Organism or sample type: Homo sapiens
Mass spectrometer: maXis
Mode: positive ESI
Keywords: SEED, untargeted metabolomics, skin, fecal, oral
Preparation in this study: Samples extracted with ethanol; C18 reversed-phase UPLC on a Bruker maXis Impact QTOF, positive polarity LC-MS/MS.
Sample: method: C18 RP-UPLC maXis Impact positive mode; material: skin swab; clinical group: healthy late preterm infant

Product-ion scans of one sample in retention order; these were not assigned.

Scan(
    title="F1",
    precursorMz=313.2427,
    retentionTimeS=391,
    masses=[313.2417,150.0671,149.0631,105.0362],
    heights=[108,81,1000,383]
)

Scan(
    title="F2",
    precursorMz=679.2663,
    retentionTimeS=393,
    masses=[366.1479,365.1445,339.1159,338.1157,337.1121],
    heights=[131,561,32,214,1000]
)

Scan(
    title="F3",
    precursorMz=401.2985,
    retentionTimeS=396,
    masses=[401.2988,399.3126,399.0910,215.0278,163.0794,149.0640,105.0373],
    heights=[1000,108,52,123,71,161,49]
)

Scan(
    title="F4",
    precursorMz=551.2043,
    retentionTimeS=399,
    masses=[193.0901,150.0661,149.0632,105.0368],
    heights=[76,99,1000,107]
)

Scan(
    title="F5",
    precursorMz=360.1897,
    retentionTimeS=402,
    masses=[215.0281,197.0170,179.0062,164.0827,163.0793,106.0405,105.0368],
    heights=[115,71,46,88,1000,52,860]
)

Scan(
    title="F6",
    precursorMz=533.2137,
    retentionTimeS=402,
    masses=[522.1627,521.1602,505.1536,504.1541,503.1500,400.1246,399.1214,381.1109,363.1400,362.1367,359.0883,341.0756,313.1034,301.1159,240.0961,215.0278,197.0169,179.0070,164.0829,163.0793,106.0400,105.0364],
    heights=[103,362,61,325,942,130,570,165,143,1000,57,41,41,406,40,121,107,48,130,981,69,841]
)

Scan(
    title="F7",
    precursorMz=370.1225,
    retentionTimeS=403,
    masses=[311.0658,253.0196,164.0820,163.0789,106.0402,105.0366,95.0540,77.0402],
    heights=[40,59,66,417,101,1000,42,34]
)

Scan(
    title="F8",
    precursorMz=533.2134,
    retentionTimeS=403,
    masses=[522.1638,521.1608,505.1535,504.1530,503.1489,400.1247,399.1211,381.1116,363.1389,362.1366,359.0873,301.1163,240.0952,215.0274,209.0684,197.0177,179.0060,164.0822,163.0796,149.0642,106.0401,105.0366],
    heights=[121,339,54,293,930,143,560,162,129,958,50,347,52,169,50,94,59,99,1000,51,78,890]
)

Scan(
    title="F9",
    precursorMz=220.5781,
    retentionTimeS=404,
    masses=[216.0253,215.0283,212.9924,198.0231,197.0172,196.9795,179.0062,169.0004,160.9937,150.9863,149.9912,132.9761,106.0404,105.0379,95.0521,77.0414],
    heights=[36,1000,37,41,688,45,374,83,92,150,43,36,92,622,127,50]
)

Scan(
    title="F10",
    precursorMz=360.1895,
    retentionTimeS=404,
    masses=[215.0281,197.0173,179.0055,164.0827,163.0797,106.0398,105.0366],
    heights=[156,84,43,73,1000,51,981]
)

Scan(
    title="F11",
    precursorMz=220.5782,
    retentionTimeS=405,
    masses=[216.0332,215.0286,199.0155,198.0239,197.0181,179.0064,178.9706,168.9998,160.9927,150.9883,106.0390,105.0371,95.0498,77.0420],
    heights=[109,1000,39,135,553,396,37,90,116,180,84,743,77,66]
)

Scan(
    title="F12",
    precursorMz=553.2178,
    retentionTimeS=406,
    masses=[553.2184,551.3326,503.1366,432.1852,431.1776,399.1227,388.3143,335.1025,334.1058,333.1038,233.0854,193.0932,163.0803,150.0648,149.0633,106.0523,105.0365],
    heights=[1000,17,15,32,141,12,13,12,59,179,22,30,50,46,377,31,65]
)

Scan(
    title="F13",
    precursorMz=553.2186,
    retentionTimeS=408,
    masses=[553.2183,551.6688,551.3287,550.3364,432.1835,431.1808,362.1366,334.1035,333.1015,163.0804,150.0651,149.0637,133.0915,105.0366],
    heights=[1000,24,49,22,35,93,20,43,199,33,19,127,18,29]
)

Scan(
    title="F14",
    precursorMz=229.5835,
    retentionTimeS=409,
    masses=[216.0338,215.0288,198.0212,197.0182,179.0057,160.9950,106.0405,105.0362,95.0517,77.0415],
    heights=[41,1000,80,879,329,137,44,921,112,37]
)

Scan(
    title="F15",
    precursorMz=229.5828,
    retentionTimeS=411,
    masses=[216.0350,215.0277,197.0166,179.0060,160.9919,117.0045,105.0369,95.0511,77.0399],
    heights=[66,1000,576,323,154,81,573,104,43]
)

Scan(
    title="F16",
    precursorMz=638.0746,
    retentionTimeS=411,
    masses=[636.3890,495.2731,451.2412,407.2139,366.1408,365.1446,355.2270,337.2138,319.1989,311.2149,291.2354,247.2117,232.1351,188.1101,184.0790,177.1157,166.0948,144.0797,133.0901,124.0839,121.0667,89.0642],
    heights=[109,104,256,212,118,344,298,1000,111,111,263,304,101,101,132,220,227,310,544,103,148,253]
)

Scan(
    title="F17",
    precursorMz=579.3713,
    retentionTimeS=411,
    masses=[577.3440,539.2990,495.2651,452.2419,451.2346,407.2160,366.1469,365.1473,363.1871,291.2374,247.2109,242.2883,210.1245,177.1157,166.0943,165.0958,144.0805,133.0908,124.0830,121.0687,102.0706,89.0630],
    heights=[248,223,431,189,462,356,240,294,216,252,504,246,167,591,229,303,549,1000,200,562,212,573]
)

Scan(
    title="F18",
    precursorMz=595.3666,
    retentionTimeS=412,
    masses=[595.3632,593.6898,593.3542,496.2646,495.2671,452.2445,451.2431,407.2158,363.1875,291.2421,247.2105,232.1349,221.1475,188.1070,177.1154,166.0960,147.0850,144.0809,133.0899,121.0690,89.0629],
    heights=[1000,317,424,24,61,24,67,63,27,35,80,30,26,41,50,65,69,52,141,61,84]
)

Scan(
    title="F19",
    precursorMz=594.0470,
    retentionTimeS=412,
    masses=[592.3651,539.2969,495.2657,452.2470,451.2428,407.2127,291.2374,247.2108,232.1415,188.1076,177.1179,166.0945,149.0983,146.0949,144.0811,133.0890,124.0841,121.0687,89.0626],
    heights=[152,200,264,158,461,373,229,473,166,191,487,278,156,146,440,1000,285,512,414]
)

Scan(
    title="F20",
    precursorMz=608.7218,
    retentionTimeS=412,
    masses=[606.4418,605.4406,495.2671,451.2420,407.2129,365.1425,363.1898,291.2382,267.1674,247.2124,210.1224,188.1052,177.1177,166.0936,165.0953,149.0983,147.0828,144.0792,133.0892,124.0831,121.0668,89.0627],
    heights=[523,1000,157,330,346,157,177,264,189,507,113,123,315,338,194,163,240,296,640,141,127,300]
)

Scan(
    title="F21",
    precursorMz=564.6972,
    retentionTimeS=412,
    masses=[562.5068,562.4122,561.5016,561.4098,539.3004,496.2644,495.2697,451.2404,407.2118,363.1883,291.2382,247.2119,177.1184,166.0954,165.0960,149.0629,144.0797,133.0892,124.0837,121.0688,93.0748,89.0630],
    heights=[525,459,829,1000,177,187,466,695,572,215,287,434,495,394,276,206,320,814,251,515,184,655]
)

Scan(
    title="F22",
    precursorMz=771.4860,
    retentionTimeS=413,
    masses=[771.4797,769.4849,768.9808,768.4695,495.2708,451.2410,445.1274,427.1168,407.2133,291.2379,247.2124,232.1398,221.1445,188.1081,177.1170,166.0943,147.0846,144.0800,133.0897,124.0834,121.0682,89.0626],
    heights=[1000,38,51,61,12,27,12,16,20,45,57,13,15,19,64,31,18,33,90,13,24,43]
)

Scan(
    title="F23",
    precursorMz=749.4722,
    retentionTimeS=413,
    masses=[749.4655,747.9623,747.4655,746.9604,746.4579,495.2719,451.2397,407.2146,291.2391,247.2120,221.1442,210.1230,188.1086,177.1170,166.0950,155.1033,144.0806,133.0892,124.0846,121.0673,102.0719,89.0632],
    heights=[1000,15,29,54,72,18,32,19,58,63,15,13,13,46,35,11,26,87,14,18,11,38]
)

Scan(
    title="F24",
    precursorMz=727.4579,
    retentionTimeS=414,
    masses=[727.4528,725.4506,724.9493,724.4438,495.2700,451.2426,407.2135,292.2434,291.2390,247.2123,221.1432,210.1257,188.1098,177.1176,166.0950,165.0958,144.0798,133.0890,124.0846,121.0682,102.0705,89.0628],
    heights=[1000,30,52,61,15,23,17,14,38,60,13,14,14,45,22,13,25,88,19,22,13,34]
)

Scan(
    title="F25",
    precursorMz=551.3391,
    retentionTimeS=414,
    masses=[551.3355,549.6638,549.3288,495.2693,451.2404,407.2154,363.1885,291.2390,277.1015,247.2133,193.1279,177.1162,166.0965,165.0948,149.1012,147.0855,144.0791,133.0896,121.0684,102.0705,89.0634,85.1043],
    heights=[1000,515,659,61,83,90,37,36,41,86,34,91,33,45,36,45,71,142,110,37,110,30]
)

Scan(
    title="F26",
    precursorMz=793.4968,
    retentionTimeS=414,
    masses=[793.4929,791.4981,791.0053,790.4825,495.2708,451.2435,407.2172,291.2377,248.2164,247.2115,232.1358,221.1446,210.1206,188.1080,177.1171,166.0957,147.0851,144.0794,133.0892,124.0833,121.0679,89.0627],
    heights=[1000,33,46,40,16,29,27,44,15,57,13,16,15,17,42,37,12,29,73,13,13,38]
)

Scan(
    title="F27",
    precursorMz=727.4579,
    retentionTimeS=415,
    masses=[727.4540,725.9525,725.4520,724.9509,724.4454,495.2710,451.2425,407.2148,291.2402,247.2126,221.1455,210.1232,188.1076,177.1172,166.0944,165.0955,147.0851,146.0975,144.0809,133.0901,121.0684,89.0634],
    heights=[1000,10,26,48,54,17,18,18,34,53,15,11,12,40,23,9,11,10,29,62,23,33]
)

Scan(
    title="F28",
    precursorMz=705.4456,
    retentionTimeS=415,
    masses=[705.4409,702.9343,702.4315,366.1496,365.1465,291.2407,247.2117,177.1168,133.0900],
    heights=[1000,46,51,172,935,30,42,39,62]
)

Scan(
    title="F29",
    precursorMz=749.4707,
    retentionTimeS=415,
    masses=[749.4678,747.4732,746.9674,746.4607,495.2680,451.2452,407.2171,363.1859,311.2102,291.2397,248.2165,247.2119,221.1448,210.1221,188.1086,177.1171,166.0947,147.0847,144.0797,133.0901,121.0685,89.0629],
    heights=[1000,24,53,56,13,26,24,12,13,30,17,47,13,17,17,39,34,10,31,70,12,42]
)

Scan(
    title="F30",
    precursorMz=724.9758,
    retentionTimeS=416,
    masses=[495.2694,451.2438,423.2092,407.2170,365.1450,292.2446,291.2399,247.2129,221.1455,210.1228,188.1093,177.1170,166.0946,165.0966,155.1024,147.0833,144.0812,133.0893,124.0847,121.0675,102.0705,89.0638],
    heights=[161,245,145,281,310,100,505,576,108,102,180,528,293,151,105,145,320,1000,147,197,126,347]
)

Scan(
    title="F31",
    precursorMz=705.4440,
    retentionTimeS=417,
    masses=[705.4412,703.4460,702.9335,702.4318,495.2727,451.2437,407.2150,366.1500,365.1471,291.2401,247.2136,188.1097,177.1183,166.0950,165.0954,144.0805,133.0896,124.0849,121.0687,89.0629],
    heights=[1000,24,42,63,14,22,13,57,291,27,40,10,32,23,11,24,56,13,17,26]
)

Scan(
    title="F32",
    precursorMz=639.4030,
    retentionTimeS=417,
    masses=[639.4000,637.8928,637.3947,636.8924,636.3911,495.2703,451.2418,407.2148,291.2399,247.2129,221.1464,188.1075,177.1168,166.0932,165.0956,147.0833,144.0807,133.0891,124.0856,121.0684,102.0708,89.0629],
    heights=[1000,8,29,58,80,10,16,15,25,39,7,9,27,12,12,8,15,48,9,22,8,26]
)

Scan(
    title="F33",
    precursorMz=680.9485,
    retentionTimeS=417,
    masses=[495.2707,451.2430,407.2139,366.1499,365.1461,338.1191,337.1141,291.2398,247.2133,188.1074,177.1180,166.0947,165.0960,144.0813,133.0899,124.0835,121.0671,102.0717,89.0629],
    heights=[47,51,42,227,1000,71,402,106,120,43,99,64,33,54,145,37,42,32,91]
)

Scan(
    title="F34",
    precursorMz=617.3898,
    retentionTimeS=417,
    masses=[617.3862,615.3810,614.8800,614.3769,558.0298,540.0211,495.2693,478.0010,476.0081,455.9980,451.2433,415.9846,413.9877,407.2138,393.9817,291.2398,247.2130,177.1170,144.0807,133.0902,121.0684,89.0625],
    heights=[1000,28,64,79,40,97,16,39,17,13,16,15,14,15,16,22,40,24,16,45,19,27]
)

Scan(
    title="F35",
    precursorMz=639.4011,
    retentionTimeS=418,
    masses=[639.3985,637.3886,636.8923,636.3900,495.2684,451.2438,407.2152,291.2402,247.2112,221.1455,188.1076,177.1170,166.0964,165.0952,163.1195,147.0862,144.0808,133.0898,121.0677,102.0715,89.0634,71.0892],
    heights=[1000,27,59,88,14,16,18,19,31,10,7,26,15,8,6,11,15,55,17,10,30,7]
)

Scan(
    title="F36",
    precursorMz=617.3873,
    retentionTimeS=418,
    masses=[617.3849,615.3776,614.8771,614.3770,558.0328,540.0203,478.0020,476.0070,455.9997,451.2433,415.9847,413.9886,407.2156,393.9812,291.2399,247.2115,177.1175,166.0939,144.0803,133.0891,121.0686,89.0627],
    heights=[1000,25,63,84,53,131,46,28,22,18,18,19,16,25,20,31,25,16,18,51,21,23]
)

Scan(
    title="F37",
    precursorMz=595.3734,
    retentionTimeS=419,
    masses=[595.3717,593.6905,593.3661,592.8640,592.3632,495.2714,451.2418,407.2156,363.1885,291.2396,247.2130,177.1175,166.0932,165.0952,149.0995,147.0838,144.0810,133.0897,124.0843,121.0675,102.0709,89.0625],
    heights=[1000,9,32,60,88,13,17,14,8,19,39,19,8,10,9,12,19,44,9,30,7,24]
)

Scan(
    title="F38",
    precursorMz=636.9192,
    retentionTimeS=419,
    masses=[633.4381,495.2686,451.2435,407.2143,338.1168,337.2152,337.1136,291.2412,247.2115,221.1451,210.1242,188.1070,177.1174,166.0949,165.0952,149.1002,147.0817,144.0808,133.0899,124.0846,121.0667,89.0633],
    heights=[159,144,267,235,272,136,743,426,672,119,134,221,491,288,203,121,176,238,1000,168,330,550]
)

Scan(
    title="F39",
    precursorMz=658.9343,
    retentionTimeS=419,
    masses=[495.2656,451.2424,407.2168,366.1499,365.1460,291.2401,248.2177,247.2118,221.1421,188.1102,177.1167,166.0960,165.0955,149.1031,147.0837,146.0989,144.0801,133.0891,121.0670,102.0707,89.0630,87.0481],
    heights=[277,217,277,159,1000,456,131,534,162,131,398,281,224,109,249,115,293,712,345,143,310,105]
)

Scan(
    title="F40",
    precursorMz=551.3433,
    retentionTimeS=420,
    masses=[551.3434,549.6641,549.3337,548.8372,548.3353,495.2683,451.2426,407.2112,291.2392,247.2121,177.1157,166.0934,165.0961,149.1009,149.0630,147.0843,144.0780,133.0887,124.0836,121.0679,102.0697,89.0632],
    heights=[1000,36,75,64,89,14,17,24,17,40,40,13,18,15,10,20,17,47,10,25,15,29]
)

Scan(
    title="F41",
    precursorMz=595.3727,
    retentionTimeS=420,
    masses=[595.3703,593.8692,593.3660,592.8640,592.3622,495.2691,451.2412,407.2111,291.2413,248.2145,247.2109,221.1420,188.1104,177.1174,166.0959,165.0931,149.1008,147.0838,144.0797,133.0888,121.0690,89.0629],
    heights=[1000,7,35,61,81,9,11,16,15,8,31,11,8,17,11,9,8,15,18,49,29,20]
)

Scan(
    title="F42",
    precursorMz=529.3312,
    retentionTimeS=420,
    masses=[529.3297,527.8143,527.3254,526.8216,526.3210,495.2698,451.2402,408.2194,407.2107,291.2430,251.0824,247.2113,233.0798,207.0587,177.1186,165.0924,149.0993,147.0835,133.0903,124.0864,121.0685,89.0633],
    heights=[1000,13,49,65,116,15,29,13,25,25,14,36,11,11,17,14,15,18,44,15,49,19]
)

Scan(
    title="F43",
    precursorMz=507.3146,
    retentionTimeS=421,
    masses=[507.3157,505.8142,505.3091,504.8108,504.3694,504.3054,495.2720,463.2881,452.2482,451.2414,444.2508,407.2178,291.2406,284.1479,277.1024,251.0859,247.2092,177.1195,149.0641,133.0886,121.0701,89.0633],
    heights=[1000,27,138,103,18,114,23,15,15,20,15,35,30,17,27,24,34,28,15,51,37,35]
)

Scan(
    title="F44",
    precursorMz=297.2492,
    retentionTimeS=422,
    masses=[251.2427,215.0283,186.2274,184.1465,183.1427,179.0065,173.1361,170.1287,169.1625,169.1265,158.1945,155.1473,151.1528,141.1300,135.1212,121.1044,109.1035,107.0881,95.0882,93.0742,91.0560,81.0726],
    heights=[159,101,55,122,1000,45,34,38,325,343,47,39,68,48,78,96,185,37,300,64,45,145]
)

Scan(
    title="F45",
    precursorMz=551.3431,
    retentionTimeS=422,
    masses=[551.3422,549.6614,549.3349,548.8379,548.3331,495.2707,451.2378,407.2179,363.1842,337.1210,291.2374,271.1605,248.2184,247.2123,177.1176,147.0850,146.0992,144.0797,133.0905,133.0667,121.0680,89.0616],
    heights=[1000,19,53,52,80,10,11,13,11,8,16,8,7,26,23,12,8,12,44,7,38,19]
)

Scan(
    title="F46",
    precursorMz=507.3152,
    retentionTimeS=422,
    masses=[507.3164,505.3067,504.8065,504.3093,495.2697,451.2382,407.2153,363.1819,353.2091,291.2381,247.2129,207.0574,177.1135,147.0817,134.0973,133.0906,131.0734,122.0684,121.0669,109.1058,89.0631],
    heights=[1000,129,84,82,21,40,36,17,24,21,37,18,27,17,20,81,16,17,40,16,31]
)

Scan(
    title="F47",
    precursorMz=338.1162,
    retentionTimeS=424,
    masses=[338.1139,227.0874,215.0259],
    heights=[1000,303,310]
)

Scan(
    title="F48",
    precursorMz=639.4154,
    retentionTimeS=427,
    masses=[639.4151,637.9031,637.3993,636.8956,636.4388,636.3884,539.2962,451.2401,443.3611,407.2169,365.1383,341.2157,184.0769,177.1161,175.1017,166.0930,144.0795,133.0892,124.0860,121.0671,89.0630,85.1049],
    heights=[1000,13,48,33,21,27,12,24,16,17,12,33,24,32,11,16,16,40,15,21,13,15]
)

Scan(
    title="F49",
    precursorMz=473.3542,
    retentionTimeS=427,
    masses=[473.3568,471.3118,427.3297,381.3229,371.2211,251.0867,207.0629,133.0864],
    heights=[1000,31,21,31,19,28,24,18]
)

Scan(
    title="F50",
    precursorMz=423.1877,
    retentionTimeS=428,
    masses=[423.1876,421.2966,420.2910,372.2249,371.2216,353.2089,339.2271,335.2009,302.1499,301.1482,180.9924,152.9949,105.0384],
    heights=[1000,91,235,55,147,140,34,26,50,341,47,30,26]
)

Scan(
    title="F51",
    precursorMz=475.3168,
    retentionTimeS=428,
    masses=[475.3167,473.3566,473.2693,472.8140,472.3098,427.3275,133.0918,89.0619],
    heights=[774,1000,38,112,142,31,50,33]
)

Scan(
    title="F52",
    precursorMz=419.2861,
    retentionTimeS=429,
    masses=[419.2865,417.3205,417.2373,416.7504,416.2532,371.2198,353.2072,335.1991,333.1806,301.1505,293.1429,163.0805,105.0377],
    heights=[1000,19,20,27,19,105,65,43,19,40,25,82,46]
)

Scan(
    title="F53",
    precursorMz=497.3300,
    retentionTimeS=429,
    masses=[497.3306,495.3225,494.8277,494.3206,477.3006,372.2233,371.2192,353.2155,289.1617,177.1164,133.0864,89.0627],
    heights=[1000,94,77,108,23,25,26,26,22,23,49,50]
)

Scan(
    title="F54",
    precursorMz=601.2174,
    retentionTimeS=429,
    masses=[601.2181,599.3716,598.4019,598.3602,480.1812,479.1795,421.1356,383.1095,382.1049,381.1025,365.1461,261.2275,261.1134,234.0870,233.0832,163.0802,133.0905],
    heights=[1000,7,8,8,21,77,10,13,39,237,26,8,8,27,187,16,9]
)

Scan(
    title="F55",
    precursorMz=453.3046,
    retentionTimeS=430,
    masses=[453.3029,451.2965,450.7947,450.2959,428.2836,371.2202,353.2095,241.2226,205.0532,133.0907,89.0630],
    heights=[1000,93,229,237,49,92,48,63,51,62,80]
)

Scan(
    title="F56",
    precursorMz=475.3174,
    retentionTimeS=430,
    masses=[475.3162,473.3554,472.8104,472.3107,427.3203,353.1970,251.0925,177.1149,144.0812,133.0882],
    heights=[1000,785,121,185,25,25,42,40,40,34]
)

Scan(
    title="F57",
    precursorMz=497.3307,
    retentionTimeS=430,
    masses=[497.3307,495.3277,494.8257,494.3241,494.2645,241.2241,215.0279,177.1192,133.0887,105.0361,89.0623],
    heights=[1000,91,104,103,18,19,20,21,40,25,36]
)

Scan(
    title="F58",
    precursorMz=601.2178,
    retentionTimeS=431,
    masses=[601.2180,599.3660,481.1848,480.1811,479.1790,421.1383,409.1383,382.1084,381.1037,365.1473,261.1152,234.0852,233.0843,163.0809,133.0863],
    heights=[1000,7,11,32,149,12,10,44,211,14,18,32,181,8,12]
)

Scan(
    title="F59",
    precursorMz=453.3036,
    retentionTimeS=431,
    masses=[453.3023,451.3014,450.7951,450.2964,428.2857,371.2302,277.0956,251.0753,215.0263,149.0640,133.0878],
    heights=[1000,67,155,332,34,33,34,33,41,33,98]
)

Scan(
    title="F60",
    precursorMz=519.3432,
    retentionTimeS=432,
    masses=[519.3432,517.3835,516.8334,516.3320,133.0886],
    heights=[1000,772,69,96,34]
)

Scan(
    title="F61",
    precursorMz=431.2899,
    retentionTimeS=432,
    masses=[431.2904,429.3276,428.7834,428.2831,406.7679,207.0608,133.0924],
    heights=[386,1000,210,161,34,35,38]
)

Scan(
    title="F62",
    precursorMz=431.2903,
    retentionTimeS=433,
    masses=[431.2870,429.3280,428.7809,428.2821,149.0647,133.0900],
    heights=[335,1000,204,266,47,41]
)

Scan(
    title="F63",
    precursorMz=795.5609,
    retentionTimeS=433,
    masses=[795.5612,794.0067,793.5444,337.1106,133.0931],
    heights=[1000,5,13,6,7]
)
